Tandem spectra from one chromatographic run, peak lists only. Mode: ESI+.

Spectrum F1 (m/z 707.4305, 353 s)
184.0727, 100
185.0756, 43
705.2836, 9
124.9998, 7
86.0981, 3

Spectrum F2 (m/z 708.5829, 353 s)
184.0728, 100
185.0758, 41
186.0768, 19
706.2868, 5
124.9993, 3

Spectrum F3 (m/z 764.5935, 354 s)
706.5372, 100
623.5021, 19
184.0733, 16
579.5240, 6

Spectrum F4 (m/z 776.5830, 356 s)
776.5770, 100
184.0725, 16
718.5378, 12
635.4959, 4
756.5499, 1
732.5634, 1

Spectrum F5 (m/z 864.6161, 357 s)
806.5630, 100
864.6206, 26
184.0720, 10
733.5557, 8
604.5366, 5
679.5688, 2

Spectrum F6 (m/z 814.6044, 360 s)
756.5493, 100
184.0725, 10
629.5399, 9
673.5126, 2

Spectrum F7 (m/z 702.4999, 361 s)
561.4849, 100
184.0719, 13

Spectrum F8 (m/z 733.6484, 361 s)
184.0723, 100
185.0749, 46
731.2166, 13
124.9995, 9
86.0978, 4
497.3388, 3

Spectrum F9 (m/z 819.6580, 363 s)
732.5481, 100
184.0719, 13
819.6562, 6
761.5737, 4

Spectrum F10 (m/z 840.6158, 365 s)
782.5655, 100
184.0732, 10
655.5518, 10
651.5331, 2

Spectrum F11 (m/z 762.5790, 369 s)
762.5800, 100
577.5173, 13
184.0727, 11
186.0771, 5
185.0763, 5
187.0804, 1
760.1570, 1

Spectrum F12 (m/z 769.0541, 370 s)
758.5656, 100
754.5270, 86
184.0719, 61
760.5784, 61
759.5645, 60
761.5742, 48
755.5492, 32
721.4752, 25
733.5350, 23
732.5760, 21
733.5580, 21
760.5452, 21
755.5204, 20
732.5330, 19
439.2269, 17
585.4841, 16
709.4838, 15
597.4913, 11
733.5703, 11
746.4869, 10
696.4742, 10
769.0654, 9
627.5211, 9
756.5411, 8
709.4565, 7
628.5061, 7
599.5044, 7
586.4954, 7

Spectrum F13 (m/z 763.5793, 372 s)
763.5802, 100
578.5223, 16
623.5016, 14
184.0733, 7
186.0773, 4
185.0765, 4
746.5601, 2
577.5152, 2
187.0807, 1
758.5802, 1
758.5515, 1
622.4852, 1
622.5312, 1
709.4654, 1
188.0842, 1

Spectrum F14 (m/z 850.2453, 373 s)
850.2511, 100
355.0700, 36
665.5486, 33
371.1000, 30
445.1156, 19
429.0768, 10
281.0536, 9
815.2029, 8
341.0160, 7
651.5222, 5
429.0972, 5
297.0835, 4
519.1383, 4
593.1627, 3
815.2372, 3
341.0241, 3
651.5431, 3
389.1118, 3
385.2657, 3
577.1212, 3
463.1339, 3
223.0641, 3
503.1026, 2
324.9970, 2
577.1503, 2
503.1247, 1
266.9956, 1
768.5411, 1

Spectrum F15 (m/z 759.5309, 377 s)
184.0729, 100
185.0755, 44
757.1487, 14
125.0001, 8
86.0981, 3
576.5060, 2

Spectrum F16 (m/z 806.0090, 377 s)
747.5684, 100
184.0723, 48
623.4994, 32
747.4853, 32
785.5822, 29
784.5853, 14
748.5737, 9
650.5215, 8
786.5811, 8
601.5112, 8
746.5825, 7
748.5515, 5
786.6299, 4
784.5547, 4
125.0062, 4
785.5370, 3
784.5684, 3
803.9697, 2
746.4768, 2
622.4976, 2

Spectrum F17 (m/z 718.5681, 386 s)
577.5076, 100
184.0729, 20
576.5057, 16
575.5004, 10

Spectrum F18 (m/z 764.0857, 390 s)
579.5280, 100
623.5012, 77
184.0737, 19
721.4824, 9
736.5784, 8
578.5281, 7
185.0750, 7
601.5219, 5
186.0804, 5
721.4543, 4
736.5991, 4
735.5577, 3
214.0856, 3
164.0079, 3
756.5312, 3
186.0708, 2
762.0733, 2
735.4909, 2

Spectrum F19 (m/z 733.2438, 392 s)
184.0733, 100
185.0754, 16
592.5257, 4
186.0766, 3

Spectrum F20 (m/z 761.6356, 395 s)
184.0733, 100
185.0755, 39
759.1609, 23
125.0006, 11
184.8574, 7
184.9627, 6
86.0983, 5
497.3434, 4
578.5235, 3
496.3398, 3
523.3603, 3
505.3464, 2

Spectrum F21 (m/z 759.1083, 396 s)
184.0724, 100
185.0734, 10
756.5439, 5
616.5133, 4
124.9973, 4

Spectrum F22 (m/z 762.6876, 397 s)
184.0727, 100
185.0753, 58
186.0772, 36
760.1617, 15
125.0001, 8
86.0978, 3
497.3405, 3
498.3408, 2

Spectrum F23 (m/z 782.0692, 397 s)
760.5786, 100
723.4935, 58
761.5851, 56
184.0728, 48
599.5001, 42
762.5875, 19
577.5228, 18
146.9840, 8
762.6271, 7
640.5330, 5
758.1771, 4

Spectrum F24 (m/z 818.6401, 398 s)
760.5817, 100
818.6345, 22
184.0732, 11
677.5435, 3

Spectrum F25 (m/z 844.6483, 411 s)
786.6010, 100
844.6482, 27
184.0729, 12
703.5683, 3

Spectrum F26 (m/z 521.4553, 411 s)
521.4556, 100
265.2718, 25
264.2687, 20
503.4995, 7
283.2783, 4
491.5006, 3
282.2814, 3
252.2682, 3
253.2740, 2
237.2332, 2
236.2404, 2
257.2639, 1
183.1706, 1
95.0863, 1
519.8491, 1
283.2961, 1
57.0746, 1
121.1031, 1
135.1148, 1
211.2049, 1
81.0749, 1
237.2528, 1
67.0567, 1
83.0876, 1
123.1126, 1

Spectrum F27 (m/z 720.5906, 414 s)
720.5812, 100
579.5237, 40
184.0732, 18
578.5204, 6
577.5198, 4

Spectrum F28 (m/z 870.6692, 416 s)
812.6136, 100
870.6627, 24
184.0725, 10

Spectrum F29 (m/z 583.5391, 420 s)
548.4748, 100
312.2619, 46
311.2582, 40
340.2930, 21
283.2267, 15
339.2895, 15
284.2301, 13
566.4846, 12
285.2421, 2
286.2462, 2
338.2771, 2

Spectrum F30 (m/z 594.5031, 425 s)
339.2881, 100
594.5088, 99
325.2743, 92
559.4698, 78
309.2447, 22
295.2268, 13
577.4771, 11
285.2471, 9
299.2600, 5
297.2379, 5
576.5606, 4
271.2263, 3
337.2715, 3
311.2574, 3
203.1776, 3
121.1003, 2
149.1340, 2
327.2943, 2

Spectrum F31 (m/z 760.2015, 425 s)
184.0735, 100
619.5540, 12
185.0765, 7
618.5550, 5
125.0006, 2

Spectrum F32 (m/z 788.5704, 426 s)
184.0733, 100
786.1014, 12
125.0002, 7
185.0758, 4
550.3871, 3
86.0977, 3

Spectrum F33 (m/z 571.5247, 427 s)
536.4742, 100
300.2595, 19
299.2575, 16
312.2591, 15
311.2572, 12
340.2941, 10
271.2287, 8
339.2882, 7
554.4837, 7
272.2293, 6
326.2765, 5
285.2440, 5
286.2417, 5
325.2683, 4
535.4749, 2

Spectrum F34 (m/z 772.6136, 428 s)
631.5553, 100
630.5527, 15
629.5459, 10
184.0731, 6

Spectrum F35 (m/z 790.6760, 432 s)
184.0728, 100
185.0757, 56
186.0774, 31
788.0992, 15
125.0000, 7
605.5471, 3
525.3717, 3
86.0975, 3
526.3740, 3

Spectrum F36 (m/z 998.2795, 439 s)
998.2858, 100
355.0684, 17
429.0897, 16
371.0998, 15
963.2532, 8
445.1115, 7
503.1017, 5
341.0204, 5
281.0508, 5
445.1362, 5
519.1420, 3
814.6512, 3
725.1733, 2
503.1245, 2
995.0710, 2
391.3090, 2
297.0851, 2
221.0828, 1
608.5195, 1
326.9595, 1
207.0292, 1
788.6125, 1
223.0677, 1
940.7235, 1
963.3054, 1
814.5762, 1
415.0276, 1
593.1555, 1

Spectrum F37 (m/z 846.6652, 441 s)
788.6144, 100
705.5799, 24
184.0727, 10

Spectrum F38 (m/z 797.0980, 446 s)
656.5686, 100
655.5642, 80
184.0731, 45
367.3239, 5
369.3306, 4
368.3210, 2

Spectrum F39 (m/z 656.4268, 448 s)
591.3697, 100
309.0458, 87
339.2873, 69
369.3348, 50
621.4180, 50
639.4304, 42
370.3336, 39
313.2825, 32
281.0166, 27
311.2556, 26
313.2661, 21
397.2926, 19
639.5107, 17
590.5014, 17
579.3268, 15
621.5002, 14
523.4504, 13
621.5453, 12
383.2863, 11
654.4685, 11
621.4351, 10
609.3835, 10
341.2856, 10
590.5117, 10
579.3596, 10
621.5639, 9
381.2988, 8
365.3166, 8

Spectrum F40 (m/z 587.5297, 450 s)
552.4954, 100
314.2740, 36
315.2791, 30
313.2680, 22
316.2828, 15
312.2618, 12
550.4923, 7
570.5049, 7
551.4887, 6
311.2596, 5
287.2455, 2
286.2452, 2
341.2959, 2

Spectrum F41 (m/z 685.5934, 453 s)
339.2894, 100
340.2928, 98
668.5303, 60
650.5199, 55
386.2753, 20
385.2739, 17
311.2376, 13
312.2391, 13
294.2321, 7
293.2258, 7
227.1790, 3
337.2774, 3
265.2538, 3
338.2810, 2
121.1014, 2

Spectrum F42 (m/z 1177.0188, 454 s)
610.5402, 100
575.4999, 37
584.5234, 30
339.2914, 18
549.4915, 16
311.2552, 10
313.2721, 9
1177.0226, 9
593.5125, 8
513.5258, 3
567.4922, 3
337.2688, 2

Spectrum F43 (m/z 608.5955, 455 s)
339.2879, 100
573.4876, 55
496.2702, 41
552.3290, 32
309.2417, 21
440.2062, 15
495.2612, 11
591.4944, 9
439.2012, 6
551.3277, 5
313.2732, 5
311.2607, 4
285.2434, 4
337.2733, 3
341.3043, 3
327.0727, 3
383.1343, 2
384.1322, 2
328.0826, 2

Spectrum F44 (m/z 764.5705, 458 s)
764.5720, 100
663.4587, 18
607.3865, 10
102.1296, 10
551.3349, 6
495.2656, 3
579.5414, 3
579.5190, 2
184.0718, 2
663.5088, 2
101.1072, 1
495.2397, 1
439.1881, 1
369.3485, 1
623.5120, 1
579.5731, 1
185.0737, 1

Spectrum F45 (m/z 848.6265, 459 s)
848.6236, 100
707.5934, 56
790.6211, 48
184.0730, 7
421.3664, 3

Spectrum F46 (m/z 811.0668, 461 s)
751.5801, 100
627.5884, 56
184.0732, 52
752.5837, 29
648.6307, 23
630.6136, 20
670.5897, 17
628.5878, 14
626.5833, 11
750.5710, 9
669.5755, 8
628.5389, 5
628.6122, 4
264.2665, 4
627.5192, 4
752.5097, 3
282.2813, 3
587.6040, 3
185.0769, 3
751.5059, 3
605.5912, 3
146.9819, 3
649.6063, 3
606.5485, 3
631.6360, 2
395.3493, 2

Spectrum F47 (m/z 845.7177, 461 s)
787.6663, 100
184.0736, 35
185.0773, 7
660.6044, 6
666.6351, 5
828.6866, 5
186.0777, 5
648.6287, 3

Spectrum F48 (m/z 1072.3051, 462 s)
1072.3082, 100
355.0707, 15
371.1020, 13
1037.2733, 11
445.1195, 11
429.0883, 10
503.1117, 5
341.0177, 5
281.0534, 4
519.1430, 2
266.9977, 2
577.1151, 1
221.0875, 1
297.0828, 1
415.0357, 1
223.0634, 1
1021.2335, 1
741.1850, 1
663.4584, 1
577.1432, 1

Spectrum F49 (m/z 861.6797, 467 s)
861.6817, 100
802.6072, 16
678.6125, 12
858.9279, 1
633.5916, 1
803.6471, 1
761.5989, 1
676.6160, 1
839.6906, 1

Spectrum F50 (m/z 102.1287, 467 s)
60.0475, 100
102.1288, 99
60.0850, 27
58.0678, 4
74.0981, 2

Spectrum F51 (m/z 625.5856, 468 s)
590.5207, 100
340.2931, 35
326.2776, 29
339.2899, 24
325.2733, 22
608.5301, 12
328.2931, 4
327.2905, 4
589.5173, 2

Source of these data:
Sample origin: Homo sapiens
Treatment: oleic acid 200 uM
Medium: delipidated serum DMEM
Time: 24 h
Genotype: GCKR P446L overexpression
Strain: HuH-7 Lok
Method: positive mode QTOF lipidomics
Material: cultured hepatoma cells
Dataset: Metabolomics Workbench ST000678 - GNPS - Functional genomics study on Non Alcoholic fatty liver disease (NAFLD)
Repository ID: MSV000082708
